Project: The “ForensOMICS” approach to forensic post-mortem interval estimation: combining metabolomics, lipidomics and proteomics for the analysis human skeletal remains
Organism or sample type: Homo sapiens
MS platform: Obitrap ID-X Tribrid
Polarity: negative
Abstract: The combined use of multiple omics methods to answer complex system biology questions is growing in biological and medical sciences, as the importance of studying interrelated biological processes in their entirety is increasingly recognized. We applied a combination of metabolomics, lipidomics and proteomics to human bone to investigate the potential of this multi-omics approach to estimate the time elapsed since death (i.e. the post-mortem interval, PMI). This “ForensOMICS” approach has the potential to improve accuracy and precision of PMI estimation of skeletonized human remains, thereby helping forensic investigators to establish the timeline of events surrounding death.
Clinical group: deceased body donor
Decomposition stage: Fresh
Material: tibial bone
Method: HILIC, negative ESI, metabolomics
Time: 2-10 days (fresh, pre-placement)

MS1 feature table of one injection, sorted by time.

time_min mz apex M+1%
9.71 674.606 9.2e4 43
9.72 1019.799 3.3e4 -
9.73 930.701 9.5e4 -
9.73 377.299 3.1e4 -
9.74 606.321 4.6e4 56
9.74 638.562 3.5e4 -
9.75 648.591 1.1e5 40
9.75 728.638 1.0e5 63
9.76 517.297 8.3e4 22
9.76 412.121 7.2e4 -
9.76 394.261 6.7e4 -
9.76 718.610 4.4e4 -
9.76 657.521 4.4e4 -
9.76 932.614 3.0e4 -
9.77 368.245 9.6e4 -
9.77 574.847 3.5e4 -
9.77 714.841 3.1e4 -
9.78 760.524 6.4e4 -
9.78 868.633 6.2e4 86
9.78 945.692 5.7e4 88
9.78 683.504 4.0e4 -
9.78 711.557 4.0e4 -
9.78 1017.750 3.7e4 66
9.78 697.407 3.1e4 -
9.78 921.595 3.1e4 -
9.78 636.824 3.1e4 -
9.79 520.908 1.6e5 -
9.79 744.625 1.0e5 62
9.79 681.505 9.1e4 -
9.79 961.765 8.0e4 -
9.79 648.368 6.8e4 -
9.79 1005.793 5.0e4 -
9.79 568.836 3.4e4 -
9.79 799.593 3.3e4 -
9.80 693.537 9.7e4 -
9.80 508.347 8.9e4 -
9.80 439.282 6.4e4 33
9.80 1032.751 4.0e4 -
9.81 668.607 4.7e4 -
9.81 909.678 4.5e4 80
9.81 714.615 3.9e4 -
9.81 631.344 3.6e4 -
9.82 992.657 9.1e4 59
9.82 724.643 7.3e4 50
9.82 878.553 5.3e4 -
9.82 825.583 4.2e4 -
9.82 562.822 3.1e4 -
9.83 718.852 6.1e4 -
9.83 914.644 4.6e4 -
9.83 1060.646 4.0e4 -
9.83 776.811 3.0e4 -
9.83 929.697 1.5e5 -
9.83 941.690 5.7e4 -
9.83 669.595 5.7e4 -
9.83 1006.796 4.1e4 -
9.83 957.646 3.8e4 -
9.83 1119.881 3.4e4 -
9.84 687.494 1.1e5 -
9.84 698.627 1.1e5 50
9.84 697.799 1.1e5 -
9.84 726.538 1.1e5 61
9.84 997.678 8.3e4 -
9.84 690.602 7.3e4 65
9.84 654.601 6.5e4 -
9.84 800.641 6.4e4 -
9.84 698.810 5.7e4 -
9.84 841.563 5.5e4 73
9.84 1044.699 4.8e4 -
9.84 624.591 4.3e4 -
9.85 728.536 1.2e5 53
9.85 818.562 1.1e5 49
9.85 705.594 9.9e4 52
9.85 736.642 7.1e4 44
9.85 790.599 6.2e4 -
9.85 744.580 5.1e4 -
9.85 693.562 4.9e4 -
9.85 693.711 4.2e4 -
9.85 492.896 3.6e4 -
9.85 1061.825 3.2e4 -
9.85 1026.770 3.1e4 -
9.86 822.574 1.5e5 46
9.86 758.594 1.4e5 60
9.86 692.391 7.1e4 -
9.86 940.793 6.1e4 63
9.86 688.485 5.1e4 -
9.86 730.576 3.8e4 -
9.87 692.847 6.2e4 -
9.87 804.599 5.9e4 -
9.87 810.601 5.9e4 -
9.87 979.719 5.5e4 -
9.87 786.840 3.2e4 -
9.87 583.213 3.2e4 -
9.88 998.682 5.0e4 -
9.88 664.587 4.3e4 -
9.88 643.578 3.8e4 -
9.88 914.779 3.5e4 -
9.90 1010.788 9.3e4 -
9.90 732.579 8.9e4 -
9.90 796.557 7.1e4 -
9.90 702.637 4.9e4 -
9.90 724.869 3.5e4 -
9.91 728.638 1.5e5 50
9.91 802.578 1.4e5 55
9.91 620.594 1.4e5 39
9.91 724.560 1.2e5 35
9.91 778.587 6.3e4 -
9.91 832.666 5.9e4 -
9.91 792.546 5.5e4 58
9.91 718.564 3.8e4 -
9.92 700.522 7.0e4 60
9.92 696.612 6.4e4 -
9.93 1035.803 1.4e5 77
9.93 650.865 1.0e5 -
9.93 679.579 5.8e4 -
9.93 566.901 3.4e4 -
9.94 1009.784 1.3e5 -
9.94 1011.786 6.5e4 43
9.94 708.605 5.8e4 -
9.94 980.723 4.3e4 -
9.94 532.864 3.4e4 -
9.94 957.646 3.4e4 -
9.94 784.585 3.2e4 -
9.95 930.613 6.2e4 -
9.95 1005.733 4.4e4 -
9.95 942.692 4.0e4 -
9.95 898.679 3.2e4 -
9.96 688.598 3.0e4 -
9.97 1086.743 3.3e4 -
9.98 895.676 1.1e5 60
9.98 878.553 5.9e4 -
9.98 438.872 3.5e4 -
10.00 858.699 5.3e4 -
10.00 1006.736 3.1e4 -
10.01 897.677 5.3e4 -
10.01 1046.700 3.3e4 -
10.04 974.726 8.6e4 -
10.04 723.623 7.9e4 43
10.04 820.609 3.0e4 81
10.06 1007.750 7.3e4 -
10.06 768.669 5.7e4 51
10.07 686.604 1.3e5 39
10.07 962.768 5.7e4 -
10.07 712.627 3.6e4 -
10.08 950.716 1.1e5 41
10.09 870.700 3.8e4 49
10.09 377.242 3.0e4 -
10.10 738.659 1.4e5 65
10.10 728.630 5.7e4 73
10.11 736.604 5.4e4 40
10.11 782.593 4.4e4 -
10.12 1008.754 5.9e4 -
10.12 916.729 4.6e4 -
10.12 555.476 4.2e4 -
10.12 908.699 4.0e4 -
10.13 702.614 1.2e5 49
10.13 690.638 6.9e4 53
10.13 780.629 4.1e4 64
10.14 424.909 3.2e4 -
10.16 941.740 1.1e5 57
10.17 907.704 8.3e4 -
10.17 915.725 6.3e4 -
10.17 778.615 4.5e4 52
10.18 588.895 1.1e5 -
10.18 742.654 9.7e4 44
10.18 774.623 6.6e4 68
10.18 444.889 5.0e4 -
10.18 716.537 4.6e4 -
10.18 715.540 4.5e4 -
10.18 635.612 3.4e4 -
10.18 637.321 3.2e4 -
10.18 915.606 3.1e4 -
10.19 719.628 1.4e5 43
10.19 823.539 6.8e4 -
10.19 654.593 6.0e4 55
10.19 727.617 3.1e4 -
10.20 816.591 4.7e4 55
10.20 746.595 4.3e4 -
10.20 634.610 6.4e4 -
10.20 714.537 5.3e4 -
10.20 810.575 3.0e4 -
10.21 738.576 4.8e4 -
10.21 464.876 4.5e4 -
10.22 945.736 6.5e4 64
10.22 747.596 3.8e4 -
10.24 572.849 7.4e4 -
10.25 618.350 3.5e4 -
10.27 868.633 8.9e4 -
10.27 877.551 7.9e4 -
10.27 757.460 6.9e4 -
10.27 483.326 6.9e4 -
10.27 971.705 4.3e4 84
10.27 883.598 3.7e4 60
10.27 709.361 3.5e4 61
10.28 368.245 9.5e4 -
10.28 909.680 5.0e4 78
10.28 473.253 3.6e4 -
10.28 704.810 3.4e4 -
10.29 409.289 3.0e4 -
10.29 714.841 3.0e4 -
10.29 946.647 3.0e4 -
10.31 867.631 1.1e5 -
10.31 772.656 4.7e4 64
10.31 911.678 4.5e4 -
10.31 894.649 3.4e4 -
10.31 782.685 9.4e4 51
10.31 640.837 5.7e4 -
10.31 827.583 3.8e4 -
10.31 899.692 3.2e4 -
10.32 568.836 4.2e4 -
10.33 897.692 6.0e4 -
10.35 752.674 3.7e4 51
10.37 672.604 5.1e4 40
10.37 824.541 4.1e4 -
10.37 966.743 3.2e4 -
10.38 898.695 4.2e4 -
10.38 720.568 3.3e4 -
10.38 491.400 3.2e4 -
10.39 704.653 1.1e5 50
10.40 737.639 4.7e4 -
10.41 726.658 7.9e4 45
10.42 976.742 1.1e5 80
10.43 731.595 6.9e4 49
10.43 965.740 5.7e4 -
10.43 1021.824 4.5e4 -
10.43 406.305 3.5e4 -
10.44 756.669 1.3e5 40
10.44 692.618 9.4e4 44
10.44 777.589 6.9e4 -
10.44 939.627 6.4e4 -
10.44 724.644 4.3e4 -
10.44 997.682 4.1e4 -
10.45 699.838 1.4e5 -
10.45 689.485 1.4e5 -
10.45 760.610 1.3e5 50
10.45 1010.769 1.1e5 -
10.45 730.552 1.0e5 55
10.45 728.554 9.8e4 -
10.45 834.654 9.3e4 -
10.45 754.590 7.3e4 42
10.45 942.808 7.1e4 82
10.45 700.850 6.5e4 -
10.45 1045.701 4.9e4 -
10.45 793.610 4.2e4 -
10.45 896.581 3.9e4 -
10.45 849.630 3.6e4 -
10.45 746.634 3.2e4 -
10.46 824.590 1.2e5 -
10.46 820.579 7.5e4 44
10.46 694.408 5.8e4 -
10.46 802.657 3.8e4 -
10.46 707.610 8.2e4 49
10.46 860.697 7.5e4 -
10.46 812.617 5.9e4 -
10.46 778.594 5.5e4 40
10.47 694.844 4.3e4 -
10.47 738.658 4.0e4 58
10.48 746.595 4.5e4 -
10.48 729.556 3.9e4 -
10.48 758.462 3.3e4 -
10.48 842.561 3.3e4 -
10.49 406.268 1.2e5 -
10.49 756.461 1.2e5 -
10.49 938.628 1.1e5 -
10.49 972.659 7.2e4 -
10.49 1044.699 6.1e4 -
10.49 359.260 5.5e4 -
10.49 998.685 4.7e4 -
10.49 759.612 4.6e4 -
10.49 1086.745 4.0e4 -
10.49 1191.921 3.9e4 79
10.49 477.341 3.7e4 -
10.49 982.676 3.3e4 -
10.49 825.542 3.0e4 -
10.49 803.661 3.0e4 -
10.50 1009.766 1.5e5 -
10.50 912.602 1.3e5 76
10.50 791.605 1.3e5 80
10.50 797.506 9.0e4 64
10.50 940.628 3.3e4 -
10.52 692.653 1.1e5 47
10.54 917.741 8.7e4 71
10.55 968.759 4.8e4 -
10.57 666.638 5.0e4 54
10.57 993.771 4.0e4 -
10.59 937.729 3.3e4 -
10.62 766.690 6.5e4 42
10.62 947.751 6.1e4 57
10.63 967.755 7.3e4 -
10.64 764.636 5.4e4 43
10.64 810.624 4.9e4 -
10.64 673.391 3.1e4 -
10.66 713.638 6.5e4 40
10.66 730.645 4.9e4 42
10.67 740.674 1.3e5 43
10.67 689.620 5.3e4 -
10.68 770.685 7.1e4 54
10.68 760.656 4.3e4 -
10.68 932.717 3.1e4 -
10.69 738.659 5.5e4 51
10.69 692.653 6.8e4 51
10.70 757.544 4.0e4 -
10.70 728.630 3.9e4 -
10.71 776.635 6.8e4 52
10.71 926.727 4.8e4 82
10.72 725.638 1.0e5 42
10.74 925.723 7.4e4 -
10.77 936.750 9.2e4 -
10.78 877.551 7.4e4 -
10.80 1011.782 9.4e4 75
10.82 483.326 9.9e4 -
10.82 430.926 3.7e4 -
10.83 832.563 1.5e5 40
10.83 902.574 3.2e4 -
10.83 879.553 3.1e4 -
10.84 978.758 9.6e4 74
10.84 799.505 3.3e4 -
10.85 780.705 3.2e4 70
10.85 1013.791 3.2e4 -
10.86 977.756 8.4e4 -
10.86 818.721 8.0e4 61
10.86 560.347 7.1e4 -
10.86 411.268 5.7e4 -
10.86 878.553 5.6e4 -
10.86 782.570 3.1e4 -
10.87 684.337 4.6e4 -
10.89 756.545 9.5e4 -
10.89 710.664 6.8e4 45
10.89 724.870 3.4e4 -
10.89 700.635 3.1e4 -
10.89 631.344 3.0e4 -
10.89 740.674 3.0e4 -
10.90 754.689 6.2e4 -
10.90 720.407 4.1e4 53
10.90 744.661 3.7e4 -
10.90 835.708 3.4e4 54
10.90 377.299 3.2e4 -
10.91 784.700 1.2e5 51
10.91 444.889 4.5e4 -
10.93 844.736 1.0e5 58
10.93 774.671 7.2e4 60
10.93 834.707 4.1e4 -
10.93 697.644 4.1e4 -
10.93 755.693 3.5e4 -
10.93 421.278 3.4e4 -
10.94 670.625 8.5e4 62
10.95 706.669 6.5e4 52
10.95 962.630 3.0e4 -
10.96 790.651 5.0e4 55
10.97 739.654 8.6e4 63
10.98 704.810 4.6e4 -
11.00 937.746 6.0e4 35
11.01 731.595 7.5e4 52
11.01 969.770 5.6e4 -
11.01 995.785 4.5e4 -
11.01 945.771 3.5e4 74
11.04 970.774 4.0e4 47
11.04 534.282 3.2e4 -
11.06 783.573 3.0e4 -
11.08 1013.818 3.1e4 61
11.09 865.586 1.3e5 -
11.09 794.721 7.7e4 -
11.09 694.669 5.3e4 60
11.09 531.370 3.2e4 -
11.09 974.661 3.0e4 -
11.10 820.736 8.8e4 69
11.10 784.692 5.4e4 52
11.10 810.706 3.2e4 74
11.11 492.896 3.1e4 -
11.11 795.724 3.8e4 -
11.14 823.616 8.0e4 -
11.14 675.388 3.0e4 -
11.15 768.705 1.5e5 51
11.15 724.679 1.1e5 42
11.15 758.676 7.8e4 50
11.15 714.651 6.1e4 38
11.15 788.687 6.0e4 34
11.16 798.716 4.7e4 66
11.16 957.646 4.6e4 42
11.16 867.588 4.6e4 -
11.16 947.647 3.8e4 -
11.16 709.361 3.3e4 -
11.16 838.724 3.2e4 -
11.16 837.726 3.1e4 -
11.16 908.640 3.0e4 -
11.17 846.751 1.2e5 61
11.17 572.849 9.9e4 -
11.17 508.874 7.9e4 -
11.17 766.690 3.9e4 -
11.17 426.846 3.8e4 -
11.17 1087.747 3.4e4 -
11.18 992.636 3.5e4 -
11.18 440.284 3.4e4 -
11.18 509.349 3.0e4 -
11.21 866.589 1.0e5 -
11.21 920.598 6.9e4 -
11.21 1086.744 3.4e4 -
11.21 772.797 3.0e4 -
11.21 941.593 3.0e4 -
11.22 736.679 4.3e4 64
11.23 844.630 7.7e4 71
